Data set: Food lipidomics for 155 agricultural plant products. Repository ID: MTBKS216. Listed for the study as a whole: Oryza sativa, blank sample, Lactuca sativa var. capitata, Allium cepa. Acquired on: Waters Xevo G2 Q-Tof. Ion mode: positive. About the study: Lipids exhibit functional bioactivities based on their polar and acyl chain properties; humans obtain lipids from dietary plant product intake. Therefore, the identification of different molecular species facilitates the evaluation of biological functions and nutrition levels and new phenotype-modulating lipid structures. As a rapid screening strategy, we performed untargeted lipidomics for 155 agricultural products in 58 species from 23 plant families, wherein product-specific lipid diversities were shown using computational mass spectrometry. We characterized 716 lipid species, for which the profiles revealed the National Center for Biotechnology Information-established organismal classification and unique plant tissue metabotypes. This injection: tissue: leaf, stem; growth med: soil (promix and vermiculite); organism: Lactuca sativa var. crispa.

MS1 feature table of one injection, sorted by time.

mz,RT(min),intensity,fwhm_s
199.171,1.54,3.9e2,8
319.297,1.54,3.7e2,2
995.804,1.54,1.7e3,5
574.395,1.54,7.5e2,4
149.024,1.55,6.8e2,7
617.408,1.55,3.4e2,4
996.060,1.55,1.6e3,5
995.544,1.55,1.3e3,3
996.572,1.55,5.7e2,3
1327.762,1.55,4.7e2,2
696.420,1.55,4.0e2,2
996.789,1.55,4.0e2,3
1327.048,1.55,3.3e2,2
996.302,1.56,1.2e3,4
355.280,1.56,4.4e2,2
600.412,1.56,3.5e2,3
995.556,1.58,1.3e3,5
149.932,1.58,8.3e2,6
573.369,1.58,4.0e2,10
170.126,1.58,3.8e2,4
547.356,1.58,3.5e2,6
546.362,1.59,1.4e3,4
1051.616,1.59,1.3e3,3
574.387,1.59,7.6e2,11
515.319,1.60,1.7e3,5
560.376,1.60,8.5e2,5
602.385,1.60,6.6e2,3
999.073,1.60,3.6e2,4
585.406,1.60,3.4e2,4
553.275,1.61,1.2e3,10
602.426,1.61,6.3e2,5
307.204,1.62,3.4e2,4
478.291,1.63,8.2e2,5
534.355,1.63,5.7e2,6
284.330,1.63,3.9e2,2
522.344,1.63,3.3e2,5
584.418,1.63,1.3e3,10
118.088,1.63,5.7e2,3
619.442,1.64,3.4e2,4
188.957,1.64,6.4e2,2
585.432,1.65,5.7e2,2
342.300,1.65,7.5e2,4
190.959,1.65,6.7e2,6
241.205,1.65,4.5e2,2
181.124,1.65,4.3e2,10
144.985,1.66,5.8e2,3
599.418,1.66,4.2e2,2
188.959,1.66,5.9e2,3
118.084,1.66,3.6e2,2
149.928,1.68,8.3e2,1
601.429,1.69,1.1e3,3
600.429,1.69,4.7e2,1
149.021,1.69,4.2e2,1
279.083,1.69,4.1e2,1
615.418,1.69,3.3e2,2
419.308,1.70,3.5e2,1
714.505,1.70,3.6e2,3
228.233,1.71,1.6e3,4
241.202,1.71,3.9e2,2
304.299,1.71,3.2e2,2
478.294,1.71,1.3e3,5
144.981,1.71,4.2e2,3
207.159,1.71,3.6e2,2
221.153,1.72,4.1e2,2
326.378,1.72,6.5e2,3
272.261,1.72,5.6e2,3
584.439,1.72,4.4e2,1
600.409,1.72,4.2e2,2
181.123,1.72,3.6e2,6
479.296,1.73,4.1e2,2
188.961,1.73,6.4e2,5
190.964,1.74,3.6e2,2
274.159,1.74,3.5e2,2
601.424,1.75,1.7e3,6
149.023,1.75,6.5e2,2
600.415,1.76,5.5e2,4
617.420,1.76,5.5e2,6
408.261,1.76,5.2e2,1
367.263,1.77,3.6e2,3
190.955,1.77,1.0e3,3
118.086,1.77,5.2e2,5
672.423,1.77,4.2e2,6
620.431,1.78,6.7e2,2
349.251,1.78,4.8e2,3
603.413,1.78,4.4e2,6
147.933,1.78,8.0e2,26
532.364,1.78,5.8e2,4
534.360,1.78,4.7e2,2
575.367,1.78,3.2e2,3
518.339,1.79,1.1e3,4
585.425,1.79,4.9e2,4
597.393,1.79,4.7e2,4
499.322,1.82,4.5e2,3
271.267,1.82,4.2e2,4
1001.049,1.85,4.8e2,5
1000.806,1.85,3.2e2,2
1000.072,1.86,9.5e2,3
602.436,1.86,9.0e2,5
998.813,1.86,8.7e2,4
677.373,1.86,5.0e2,3
998.789,1.87,6.6e2,4
520.339,1.88,6.6e2,1
584.407,1.88,5.3e2,4
320.201,1.88,5.0e2,4
349.275,1.88,7.4e2,5
144.985,1.88,4.6e2,2
199.171,1.88,4.3e2,4
498.351,1.88,4.3e2,2
407.279,1.88,3.3e2,4
617.420,1.89,4.8e2,4
602.424,1.89,1.2e3,12
633.420,1.89,4.3e2,1
619.433,1.91,1.2e3,6
615.402,1.91,9.6e2,2
600.403,1.91,6.5e2,2
629.453,1.91,5.3e2,2
363.317,1.91,3.6e2,2
188.957,1.92,8.4e2,3
181.118,1.92,5.7e2,3
522.369,1.92,4.3e2,3
243.209,1.92,7.2e2,2
455.300,1.92,4.8e2,2
171.154,1.92,3.4e2,1
520.333,1.92,3.3e2,2
497.355,1.92,1.1e3,2
344.316,1.92,5.9e2,4
139.046,1.92,5.7e2,2
630.451,1.92,4.3e2,3
584.416,1.92,4.1e2,3
376.250,1.93,4.4e2,2
522.353,1.93,5.8e2,4
300.294,1.94,3.5e2,3
603.417,1.94,3.3e2,3
199.167,1.94,4.7e2,2
1133.950,1.94,3.8e2,2
171.149,1.96,4.6e2,3
995.813,1.96,1.5e3,3
393.277,1.96,1.2e3,5
188.962,1.96,7.0e2,4
996.314,1.96,6.4e2,4
1133.271,1.96,5.5e2,6
384.312,1.98,7.4e2,4
459.171,1.98,5.2e2,5
994.807,1.98,5.1e2,3
391.222,1.99,8.6e2,6
647.450,1.99,8.4e2,5
190.958,1.99,8.0e2,5
394.285,1.99,4.8e2,3
461.163,1.99,4.4e2,6
1326.758,1.99,3.4e2,4
702.465,2.00,1.1e3,5
603.436,2.00,4.3e2,6
359.281,2.00,3.8e2,4
523.363,2.01,4.2e2,2
572.420,2.01,3.9e2,6
144.982,2.01,3.2e2,12
522.350,2.03,8.0e2,3
617.423,2.03,7.6e2,3
675.445,2.03,6.9e2,3
691.398,2.03,4.5e2,3
275.258,2.03,3.9e2,5
712.491,2.03,3.7e2,3
630.456,2.03,3.7e2,4
714.486,2.03,3.2e2,4
149.929,2.03,5.7e2,2
599.418,2.04,8.4e2,2
674.435,2.04,6.4e2,2
703.454,2.04,4.7e2,6
583.412,2.04,1.5e3,10
169.130,2.04,6.1e2,3
603.431,2.04,5.8e2,2
690.509,2.04,5.2e2,2
241.204,2.04,4.5e2,3
181.117,2.04,3.7e2,3
686.451,2.06,7.1e2,6
599.394,2.06,4.1e2,3
888.535,2.06,1.4e3,2
660.414,2.06,6.2e2,3
893.494,2.06,5.5e2,3
1127.945,2.06,5.0e2,3
181.123,2.06,4.4e2,11
629.452,2.07,8.7e2,4
889.532,2.08,6.9e2,3
700.446,2.08,6.8e2,3
718.463,2.08,6.8e2,5
337.327,2.08,6.7e2,2
691.408,2.08,4.0e2,3
812.507,2.09,1.4e3,3
331.287,2.09,4.8e2,2
335.240,2.09,3.4e2,2
285.221,2.09,1.1e3,3
1127.614,2.09,9.1e2,2
188.955,2.09,8.0e2,2
260.211,2.09,6.9e2,2
147.930,2.09,6.6e2,3
228.199,2.09,6.2e2,1
888.508,2.09,5.8e2,2
241.197,2.09,3.9e2,2
599.398,2.09,3.7e2,2
572.424,2.09,3.7e2,3
770.457,2.10,1.2e3,1
701.450,2.10,9.5e2,4
771.489,2.10,3.8e2,1
719.460,2.10,5.9e2,3
329.271,2.10,5.4e2,2
331.282,2.10,4.6e2,2
630.469,2.10,3.9e2,11
841.536,2.10,3.7e2,5
188.963,2.11,4.2e2,5
840.557,2.11,8.0e2,5
584.416,2.12,7.9e2,3
329.266,2.12,4.0e2,2
845.515,2.12,3.4e2,4
770.468,2.12,1.4e3,2
647.475,2.12,6.7e2,2
170.129,2.12,5.6e2,10
771.506,2.12,4.2e2,4
629.439,2.12,4.2e2,2
645.456,2.12,3.5e2,2
629.462,2.12,8.4e2,6
190.958,2.12,7.8e2,9
857.541,2.13,4.9e2,4
312.366,2.14,6.0e2,4
179.071,2.14,5.9e2,3
621.439,2.14,3.5e2,4
522.354,2.14,3.5e2,4
995.559,2.14,3.3e2,3
658.413,2.15,1.1e3,6
341.339,2.15,5.2e2,3
311.166,2.15,4.4e2,5
872.541,2.15,3.3e2,3
658.404,2.16,1.1e3,5
495.313,2.16,7.8e2,5
856.547,2.16,6.1e2,6
690.513,2.16,3.3e2,14
617.440,2.16,3.2e2,3
569.385,2.17,1.4e3,6
1060.683,2.17,1.2e3,2
184.073,2.17,9.1e2,4
553.361,2.17,5.6e2,3
496.326,2.17,4.1e2,7
588.362,2.18,9.3e2,4
633.414,2.18,8.4e2,10
353.327,2.18,4.5e2,5
843.494,2.18,4.4e2,3
624.427,2.18,4.1e2,6
589.374,2.18,3.8e2,5
838.532,2.19,7.7e2,7
633.427,2.19,6.3e2,5
712.470,2.19,4.8e2,9
118.086,2.19,3.6e2,6
171.150,2.20,5.8e2,8
846.503,2.20,4.1e2,2
660.464,2.20,4.0e2,6
615.415,2.20,3.8e2,5
149.928,2.21,7.6e2,6
730.469,2.21,3.3e2,3
629.470,2.24,9.6e2,2
714.511,2.24,3.4e2,10
181.122,2.25,5.6e2,3
617.423,2.25,7.9e2,4
633.385,2.25,6.9e2,3
643.468,2.25,3.5e2,4
281.241,2.26,9.4e2,4
190.954,2.26,5.4e2,10
338.274,2.29,1.4e3,6
584.423,2.29,8.8e2,6
393.241,2.29,6.1e2,5
374.318,2.29,5.5e2,6
129.102,2.29,4.8e2,8
720.484,2.31,1.4e3,5
300.288,2.31,7.2e2,6
190.959,2.31,5.1e2,7
572.431,2.31,4.0e2,7
733.461,2.31,4.0e2,5
170.130,2.31,3.8e2,5
800.506,2.33,1.5e3,4
721.467,2.33,9.3e2,7
593.284,2.33,5.4e2,7
774.488,2.33,4.0e2,3
678.436,2.34,1.0e3,6
547.393,2.34,8.0e2,6
188.957,2.34,7.7e2,26
709.458,2.34,3.6e2,3
548.405,2.34,3.4e2,5
679.428,2.35,5.1e2,3
147.932,2.36,8.0e2,15
818.516,2.36,5.7e2,4
991.568,2.36,4.1e2,2
604.420,2.36,3.7e2,3
690.422,2.36,3.7e2,4
756.452,2.36,3.5e2,3
987.613,2.37,3.6e2,11
661.427,2.38,8.7e2,7
581.389,2.38,4.7e2,6
690.493,2.38,3.9e2,5
559.405,2.38,3.6e2,4
661.405,2.39,6.2e2,5
703.447,2.39,5.4e2,3
620.436,2.40,1.0e3,4
580.399,2.40,7.2e2,4
170.126,2.40,3.9e2,5
524.371,2.41,1.2e3,7
786.459,2.41,9.7e2,5
738.469,2.41,8.4e2,5
623.387,2.41,3.9e2,4
802.515,2.41,3.5e2,14
149.929,2.42,4.6e2,13
776.461,2.42,3.5e2,4
623.409,2.44,9.2e2,11
525.381,2.44,5.7e2,5
790.532,2.46,1.3e3,8
714.501,2.46,4.8e2,10
640.440,2.46,4.5e2,4
791.522,2.48,8.8e2,6
129.104,2.48,4.7e2,5
604.441,2.50,8.3e2,10
582.403,2.52,3.7e2,17
659.471,2.53,7.4e2,8
170.129,2.53,6.1e2,9
660.463,2.53,3.9e2,22
617.416,2.55,1.4e3,11
167.108,2.55,1.1e3,6
666.435,2.55,6.6e2,4
774.488,2.55,4.4e2,7
199.146,2.55,3.6e2,6
349.253,2.55,3.4e2,8
645.408,2.56,9.3e2,6
182.128,2.56,6.9e2,6
841.532,2.56,5.6e2,10
792.526,2.56,4.3e2,8
716.512,2.56,3.8e2,8
581.397,2.59,7.1e2,7
643.469,2.59,4.4e2,17
328.317,2.59,3.2e2,5
567.417,2.61,1.4e3,14
357.301,2.61,1.4e3,7
680.455,2.61,3.3e2,6
1076.892,2.63,1.6e3,5
1078.213,2.63,1.4e3,6
820.549,2.63,4.0e2,4
586.410,2.64,3.6e2,6
822.549,2.66,3.2e2,5
279.164,2.66,3.2e2,10
678.471,2.67,9.1e2,4
271.271,2.68,4.4e2,4
391.268,2.68,4.4e2,3
199.172,2.68,3.6e2,4
221.150,2.69,1.5e3,10
193.159,2.69,7.4e2,4
149.932,2.69,6.7e2,22
367.262,2.69,6.1e2,3
643.498,2.69,4.1e2,3
826.545,2.69,3.5e2,11
733.461,2.71,1.1e3,9
968.597,2.71,7.8e2,7
147.930,2.71,6.0e2,23
820.531,2.71,5.7e2,8
773.523,2.71,4.9e2,6
492.364,2.71,4.8e2,5
445.297,2.71,4.5e2,5
973.543,2.71,4.2e2,3
605.419,2.71,3.6e2,3
509.363,2.72,5.6e2,6
733.469,2.74,7.5e2,5
586.433,2.74,7.5e2,9
171.148,2.74,7.1e2,6
690.496,2.74,5.7e2,8
714.502,2.74,4.5e2,9
796.516,2.74,3.9e2,8
328.320,2.75,1.0e3,8
630.467,2.75,9.3e2,13
567.409,2.76,1.1e3,6
844.560,2.76,3.4e2,5
793.514,2.77,5.8e2,2
586.424,2.77,5.8e2,12
810.530,2.77,4.0e2,10
820.563,2.77,3.4e2,6
900.583,2.79,4.6e2,9
1063.821,2.79,3.8e2,5
822.563,2.80,1.1e3,5
391.280,2.80,4.5e2,5
520.349,2.83,7.7e2,8
830.546,2.83,7.3e2,3
118.085,2.83,3.2e2,5
311.238,2.84,1.6e3,5
1072.887,2.84,1.2e3,5
1073.228,2.84,4.3e2,8
822.548,2.85,1.1e3,13
788.511,2.85,7.1e2,8
602.328,2.85,4.6e2,9
1072.904,2.86,1.1e3,4
419.770,2.86,4.0e2,11
221.155,2.87,1.3e3,18
714.499,2.87,8.8e2,5
349.251,2.87,4.5e2,9
491.351,2.89,1.5e3,13
441.794,2.89,7.5e2,7
301.214,2.89,4.7e2,6
840.526,2.89,4.3e2,7
